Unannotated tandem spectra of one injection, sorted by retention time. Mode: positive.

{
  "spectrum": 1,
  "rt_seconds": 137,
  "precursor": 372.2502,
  "x": [87.0503, 116.0733, 133.0868, 306.0834, 325.2016, 327.1985, 328.2072, 354.2161, 355.1588, 355.2571],
  "int": [11, 9, 33, 8, 9, 100, 22, 38, 13, 12]
}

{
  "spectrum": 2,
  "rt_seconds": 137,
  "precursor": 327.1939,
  "x": [86.0579, 89.0591, 133.0871, 177.1140, 293.1025, 309.1987],
  "int": [38, 29, 100, 81, 29, 38]
}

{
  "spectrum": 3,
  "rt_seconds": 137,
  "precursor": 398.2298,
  "x": [114.0960, 129.1044, 160.0985, 204.1230, 205.1181, 248.1474, 292.1730, 337.1989, 370.2390, 380.2329],
  "int": [53, 42, 38, 37, 37, 65, 100, 37, 74, 37]
}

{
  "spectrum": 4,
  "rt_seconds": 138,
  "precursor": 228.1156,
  "x": [151.0374, 186.9517, 228.1192],
  "int": [25, 5, 100]
}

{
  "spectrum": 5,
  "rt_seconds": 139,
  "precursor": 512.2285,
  "x": [81.0328, 83.0501, 95.0502, 105.0701, 131.0856, 149.0916, 161.0980, 183.1174, 193.1225, 416.2829],
  "int": [100, 82, 59, 67, 54, 66, 56, 78, 53, 80]
}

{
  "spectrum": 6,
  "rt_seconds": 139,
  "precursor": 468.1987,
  "x": [95.0501, 97.0667, 133.0865, 177.1089, 179.1021, 334.3992, 371.2315, 372.2268, 388.2535, 389.2636],
  "int": [10, 8, 19, 12, 8, 8, 41, 11, 100, 14]
}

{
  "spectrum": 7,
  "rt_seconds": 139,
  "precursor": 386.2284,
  "x": [108.0703, 133.0667, 139.0579, 270.1632, 304.6917, 340.1894, 341.1955, 367.2152, 368.2304, 371.2197],
  "int": [32, 22, 25, 13, 38, 20, 100, 54, 28, 88]
}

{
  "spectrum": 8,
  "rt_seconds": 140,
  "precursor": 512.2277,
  "x": [81.0325, 83.0485, 145.1026, 175.1136, 177.0957, 178.1247, 233.1510, 416.2867, 430.2645, 432.2856],
  "int": [50, 100, 46, 46, 39, 45, 56, 79, 58, 44]
}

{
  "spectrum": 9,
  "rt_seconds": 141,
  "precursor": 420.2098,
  "x": [133.0832, 207.0693, 374.1797, 385.2093],
  "int": [72, 50, 100, 44]
}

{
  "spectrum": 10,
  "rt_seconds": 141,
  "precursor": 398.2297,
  "x": [115.0931, 132.1086, 144.0655, 160.0962, 167.0807, 204.1241, 220.1557, 292.1742, 354.2176, 382.1489],
  "int": [63, 43, 66, 67, 70, 100, 54, 75, 65, 75]
}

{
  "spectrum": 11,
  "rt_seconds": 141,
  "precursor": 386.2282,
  "x": [103.0377, 134.1200, 177.1095, 191.0918, 221.1341, 323.1695, 341.1806, 342.1890, 343.1808, 368.2036],
  "int": [24, 15, 13, 12, 15, 36, 100, 20, 17, 17]
}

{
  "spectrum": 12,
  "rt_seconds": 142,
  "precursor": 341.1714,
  "x": [87.0465, 89.0633, 103.0377, 121.1111, 133.0844, 175.0946, 207.1223, 219.1232, 261.1388, 327.1989],
  "int": [23, 34, 83, 27, 100, 22, 29, 21, 22, 27]
}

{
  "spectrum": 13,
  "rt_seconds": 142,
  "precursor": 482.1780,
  "x": [101.0658, 133.0901, 177.1112, 221.1306, 269.0878, 277.1716, 337.2023, 385.2057, 402.2298, 403.2282],
  "int": [17, 21, 24, 17, 15, 17, 19, 44, 100, 25]
}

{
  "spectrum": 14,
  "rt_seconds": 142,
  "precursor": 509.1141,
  "x": [154.0997, 159.1127, 163.1160, 183.1171, 261.1635, 270.1654, 429.1732, 430.1746, 430.2717, 432.2795],
  "int": [14, 21, 21, 15, 19, 16, 100, 23, 20, 22]
}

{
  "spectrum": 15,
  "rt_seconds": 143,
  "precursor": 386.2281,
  "x": [103.0354, 133.0879, 191.0940, 239.1526, 341.1783, 342.1851, 343.0333, 368.1889, 368.2216, 384.2682],
  "int": [10, 11, 14, 11, 100, 20, 10, 14, 23, 9]
}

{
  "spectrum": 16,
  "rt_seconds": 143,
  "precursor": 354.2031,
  "x": [103.0387, 116.0771, 133.0809, 149.0720, 191.0912, 204.1183, 254.2924, 283.1747, 320.1795, 326.2127],
  "int": [100, 51, 38, 48, 35, 41, 49, 66, 36, 50]
}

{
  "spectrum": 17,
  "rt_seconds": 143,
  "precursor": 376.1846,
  "x": [121.0875, 130.0517, 221.0818, 230.1337, 261.1210, 319.1358, 319.1647, 320.1339, 322.9875, 361.2250],
  "int": [31, 24, 27, 21, 26, 100, 25, 42, 24, 25]
}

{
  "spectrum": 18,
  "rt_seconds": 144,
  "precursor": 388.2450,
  "x": [133.0881, 157.0985, 177.1138, 221.1353, 239.1501, 265.1652, 283.1814, 371.2286, 372.2319, 386.2138],
  "int": [19, 4, 20, 4, 8, 5, 5, 100, 18, 4]
}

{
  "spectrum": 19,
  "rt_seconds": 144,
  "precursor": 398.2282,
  "x": [116.0711, 175.1015, 176.1228, 204.1235, 205.1272, 248.1499, 292.1743, 354.2054, 355.1580, 370.2491],
  "int": [12, 11, 13, 73, 15, 100, 68, 15, 18, 22]
}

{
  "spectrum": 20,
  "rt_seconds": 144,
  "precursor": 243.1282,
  "x": [86.0938, 132.1022, 141.0675, 197.1284, 198.1082, 225.1097, 226.1223],
  "int": [38, 63, 15, 100, 14, 30, 12]
}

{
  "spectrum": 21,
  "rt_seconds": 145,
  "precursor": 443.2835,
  "x": [110.0727, 204.1261, 205.1293, 248.1477, 294.1867, 370.2495, 380.2298, 398.2425, 399.2400, 428.2492],
  "int": [7, 17, 7, 34, 13, 9, 14, 100, 11, 9]
}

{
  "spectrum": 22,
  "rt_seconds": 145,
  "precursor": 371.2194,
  "x": [89.0583, 133.0835, 134.0902, 135.1030, 177.1127, 265.1642, 279.1671, 327.2007, 355.1573, 356.1713],
  "int": [100, 52, 16, 12, 69, 13, 12, 33, 20, 13]
}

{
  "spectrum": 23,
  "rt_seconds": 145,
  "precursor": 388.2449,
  "x": [89.0602, 133.0860, 177.1128, 371.2292, 372.2297],
  "int": [8, 13, 9, 100, 21]
}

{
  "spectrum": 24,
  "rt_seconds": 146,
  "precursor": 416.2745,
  "x": [103.0412, 133.0828, 221.1476, 353.1848, 371.2283, 372.2339, 380.2286, 398.2388, 399.1872, 399.2432],
  "int": [8, 10, 7, 12, 100, 19, 6, 18, 11, 15]
}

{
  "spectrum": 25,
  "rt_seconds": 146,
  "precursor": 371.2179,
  "x": [89.0604, 91.0616, 133.0845, 177.1129, 221.1380, 240.1503, 247.1161, 265.1611, 283.1740, 327.1996],
  "int": [96, 30, 100, 54, 24, 25, 25, 35, 48, 35]
}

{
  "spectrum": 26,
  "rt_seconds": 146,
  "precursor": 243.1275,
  "x": [86.1010, 101.0397, 115.0095, 132.1037, 197.1265, 197.1782, 198.1265, 225.1207, 226.0440, 226.1069],
  "int": [18, 15, 13, 100, 71, 13, 15, 17, 19, 16]
}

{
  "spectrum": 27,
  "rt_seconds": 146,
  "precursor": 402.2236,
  "x": [103.0392, 131.0784, 133.0838, 163.0945, 283.1729, 312.0376, 367.1909, 384.2111, 385.2098, 386.2066],
  "int": [75, 35, 52, 20, 21, 24, 36, 24, 100, 63]
}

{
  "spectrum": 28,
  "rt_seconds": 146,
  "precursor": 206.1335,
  "x": [102.0602, 163.1555, 170.1175, 187.0994, 188.1287, 188.2189],
  "int": [76, 71, 74, 54, 100, 56]
}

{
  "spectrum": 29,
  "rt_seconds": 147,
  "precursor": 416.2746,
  "x": [103.0376, 133.0889, 177.1106, 208.1410, 337.1874, 371.2269, 371.3445, 372.2276, 373.2274, 398.2379],
  "int": [7, 17, 11, 6, 6, 100, 6, 21, 6, 20]
}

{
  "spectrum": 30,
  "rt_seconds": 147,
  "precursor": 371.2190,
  "x": [89.0589, 133.0853, 177.1142, 178.1203, 197.1080, 221.1393, 263.1506, 265.1671, 283.1769, 337.1993],
  "int": [44, 100, 84, 13, 18, 27, 21, 13, 43, 16]
}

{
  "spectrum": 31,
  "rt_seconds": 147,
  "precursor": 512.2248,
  "x": [133.0865, 177.1109, 183.1192, 251.1633, 324.1170, 415.2529, 416.2592, 429.2074, 432.2783, 433.2828],
  "int": [12, 5, 5, 7, 5, 21, 11, 6, 100, 21]
}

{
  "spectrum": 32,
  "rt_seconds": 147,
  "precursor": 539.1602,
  "x": [292.9514, 293.8482, 419.2266, 420.2424, 437.2227, 459.2820, 460.3044, 461.3096, 507.5216, 519.1948],
  "int": [13, 18, 100, 21, 20, 27, 48, 18, 14, 17]
}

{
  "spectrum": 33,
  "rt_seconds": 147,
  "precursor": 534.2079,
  "x": [437.2370, 438.2378, 451.2203, 452.2238],
  "int": [100, 19, 5, 4]
}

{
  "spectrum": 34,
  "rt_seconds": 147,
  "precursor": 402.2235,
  "x": [103.0333, 133.0836, 177.1121, 235.1186, 279.1404, 367.1915, 385.2067, 386.2076, 386.2746, 400.2510],
  "int": [12, 14, 13, 19, 13, 14, 100, 16, 11, 12]
}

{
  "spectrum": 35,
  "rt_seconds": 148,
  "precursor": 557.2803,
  "x": [177.1089, 264.0840, 415.2411, 452.8836, 460.3142, 461.3143, 473.1959, 476.3174, 539.2423, 540.2836],
  "int": [19, 9, 15, 11, 100, 13, 11, 11, 16, 9]
}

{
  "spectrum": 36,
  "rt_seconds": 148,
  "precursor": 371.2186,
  "x": [89.0608, 131.0788, 133.0853, 177.1118, 195.1170, 221.1375, 222.1424, 265.1734, 283.1751, 309.1916],
  "int": [38, 7, 73, 100, 8, 21, 8, 11, 17, 9]
}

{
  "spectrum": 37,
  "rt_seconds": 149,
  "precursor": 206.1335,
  "x": [158.1174, 161.0610, 162.0992, 170.1208, 188.0696, 188.1240, 189.0465, 206.1363],
  "int": [8, 3, 10, 36, 8, 8, 9, 100]
}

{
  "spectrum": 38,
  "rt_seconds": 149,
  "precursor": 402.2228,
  "x": [89.0607, 103.0393, 133.0851, 177.1170, 191.0890, 237.0366, 283.1770, 327.2133, 385.2100, 386.2080],
  "int": [11, 28, 13, 8, 9, 8, 8, 8, 100, 32]
}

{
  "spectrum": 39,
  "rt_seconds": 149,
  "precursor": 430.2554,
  "x": [131.0890, 174.1093, 218.1394, 228.1255, 306.1916, 307.1988, 371.2389, 394.2640, 412.2543, 430.2615],
  "int": [19, 32, 22, 40, 21, 32, 22, 22, 41, 100]
}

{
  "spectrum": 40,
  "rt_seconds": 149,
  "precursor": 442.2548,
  "x": [159.0613, 160.0993, 185.1641, 248.1480, 292.1656, 328.1546, 352.0151, 398.2466, 409.1721, 424.2380],
  "int": [35, 33, 37, 100, 45, 35, 36, 50, 39, 32]
}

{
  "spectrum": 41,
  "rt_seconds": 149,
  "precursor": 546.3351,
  "x": [111.0828, 132.1030, 308.2095, 451.2206, 452.2173, 467.1736, 468.1931, 484.3413, 526.5129, 542.2835],
  "int": [33, 23, 24, 100, 35, 37, 29, 25, 24, 27]
}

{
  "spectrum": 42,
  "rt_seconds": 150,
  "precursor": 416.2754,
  "x": [133.0834, 174.0599, 177.1165, 327.1963, 370.2474, 371.2279, 372.2374, 398.2353, 399.1968, 399.2374],
  "int": [13, 5, 9, 4, 5, 100, 10, 38, 4, 5]
}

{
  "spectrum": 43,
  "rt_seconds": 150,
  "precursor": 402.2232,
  "x": [103.0394, 104.0440, 133.0857, 177.1107, 191.0880, 235.1199, 339.2061, 367.1914, 385.2076, 386.2104],
  "int": [33, 5, 7, 10, 7, 11, 5, 6, 100, 17]
}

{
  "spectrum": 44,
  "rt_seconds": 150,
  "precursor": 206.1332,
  "x": [123.0505, 170.1161, 188.1319],
  "int": [34, 100, 7]
}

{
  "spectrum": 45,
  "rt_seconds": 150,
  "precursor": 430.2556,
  "x": [103.0412, 133.0904, 218.1364, 228.1219, 235.1183, 327.2145, 367.1864, 385.2047, 386.2226, 412.2532],
  "int": [14, 13, 41, 41, 14, 13, 12, 100, 39, 20]
}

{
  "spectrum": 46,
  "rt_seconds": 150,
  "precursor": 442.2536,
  "x": [160.0932, 204.1243, 205.1284, 248.1501, 292.1790, 293.1842, 370.2450, 398.2403, 414.2661, 426.2352],
  "int": [33, 96, 17, 100, 28, 22, 34, 82, 33, 20]
}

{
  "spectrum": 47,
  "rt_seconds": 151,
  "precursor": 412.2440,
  "x": [129.0525, 223.1516, 229.1524, 236.0677, 262.1670, 289.1023, 305.1555, 307.1882, 395.2449, 398.2445],
  "int": [31, 35, 37, 30, 100, 39, 33, 30, 31, 99]
}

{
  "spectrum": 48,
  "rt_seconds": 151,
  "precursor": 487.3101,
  "x": [160.0989, 204.1213, 292.1762, 336.2077, 380.2287, 424.2580, 425.2640, 442.2635, 442.3251, 443.2721],
  "int": [18, 22, 9, 8, 6, 19, 8, 100, 7, 12]
}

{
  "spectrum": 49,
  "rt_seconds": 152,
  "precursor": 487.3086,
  "x": [204.1212, 220.1557, 248.1512, 264.1808, 292.1782, 336.1934, 424.2475, 442.2641, 443.2637, 444.2655],
  "int": [10, 5, 16, 6, 18, 6, 9, 100, 21, 6]
}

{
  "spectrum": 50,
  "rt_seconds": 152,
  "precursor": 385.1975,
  "x": [89.0602, 103.0393, 131.0806, 133.0842, 142.9363, 177.1087, 323.1620, 341.2140, 367.1937, 371.2401],
  "int": [36, 100, 36, 85, 36, 45, 50, 53, 38, 38]
}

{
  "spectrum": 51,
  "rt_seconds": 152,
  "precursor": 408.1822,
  "x": [198.1170, 219.0858, 228.8704, 231.0963, 250.1446, 276.1307, 296.8713, 349.1754, 364.0240, 391.1613],
  "int": [38, 45, 30, 21, 44, 26, 33, 100, 31, 62]
}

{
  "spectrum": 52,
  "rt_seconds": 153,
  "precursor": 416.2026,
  "x": [89.0581, 103.0400, 133.0874, 147.0683, 177.1126, 191.0935, 221.1464, 235.1161, 371.2253, 399.1812],
  "int": [52, 72, 100, 19, 43, 41, 19, 19, 24, 40]
}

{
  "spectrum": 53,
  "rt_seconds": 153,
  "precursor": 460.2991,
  "x": [133.0854, 177.1088, 292.1705, 371.2338, 415.2518, 416.2551, 417.2468, 424.2455, 442.2636, 443.2672],
  "int": [24, 10, 19, 10, 100, 12, 7, 9, 55, 8]
}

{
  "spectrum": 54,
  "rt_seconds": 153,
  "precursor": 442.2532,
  "x": [84.0804, 103.0351, 239.0888, 292.1735, 326.1593, 335.1985, 348.9593, 381.1639, 398.2252, 440.2230],
  "int": [73, 83, 93, 100, 70, 69, 72, 96, 72, 82]
}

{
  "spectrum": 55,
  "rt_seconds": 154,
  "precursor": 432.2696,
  "x": [89.0593, 133.0858, 177.1129, 221.1416, 228.1231, 309.1868, 371.2242, 415.2540, 416.2567],
  "int": [6, 17, 9, 3, 4, 3, 4, 100, 24]
}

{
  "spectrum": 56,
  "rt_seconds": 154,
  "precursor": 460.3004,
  "x": [89.0583, 133.0885, 177.1129, 309.1943, 415.2538, 416.2546, 428.4512, 442.2633, 443.2099, 443.2756],
  "int": [10, 21, 11, 11, 100, 22, 9, 24, 15, 9]
}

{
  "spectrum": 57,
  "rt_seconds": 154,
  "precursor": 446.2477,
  "x": [133.0859, 175.0977, 177.1106, 191.0909, 219.1239, 250.1671, 279.1506, 401.2499, 429.2342, 430.2349],
  "int": [28, 8, 12, 15, 9, 8, 11, 7, 100, 18]
}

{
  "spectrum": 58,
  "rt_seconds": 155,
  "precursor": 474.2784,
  "x": [174.1101, 218.1399, 262.1685, 303.1435, 350.2164, 394.2502, 429.2277, 438.2720, 456.2841, 457.2852],
  "int": [27, 46, 21, 20, 26, 40, 29, 44, 100, 26]
}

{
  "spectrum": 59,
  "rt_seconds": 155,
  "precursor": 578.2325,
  "x": [83.0499, 167.0811, 187.0758, 245.1562, 291.2112, 481.2607, 482.2658, 495.2460, 508.2657, 542.2103],
  "int": [9, 9, 10, 12, 8, 100, 33, 14, 13, 9]
}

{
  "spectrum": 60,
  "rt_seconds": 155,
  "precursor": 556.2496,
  "x": [185.1187, 187.9989, 286.6896, 459.2544, 473.2741, 474.2806, 476.3148, 477.2947, 484.1128, 524.7590],
  "int": [33, 42, 51, 44, 31, 33, 100, 32, 44, 46]
}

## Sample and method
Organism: Homo sapiens
Instrument: maXis
Preparation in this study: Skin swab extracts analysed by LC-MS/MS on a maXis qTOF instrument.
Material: skin swab extract
Title: skin swabs
Accession: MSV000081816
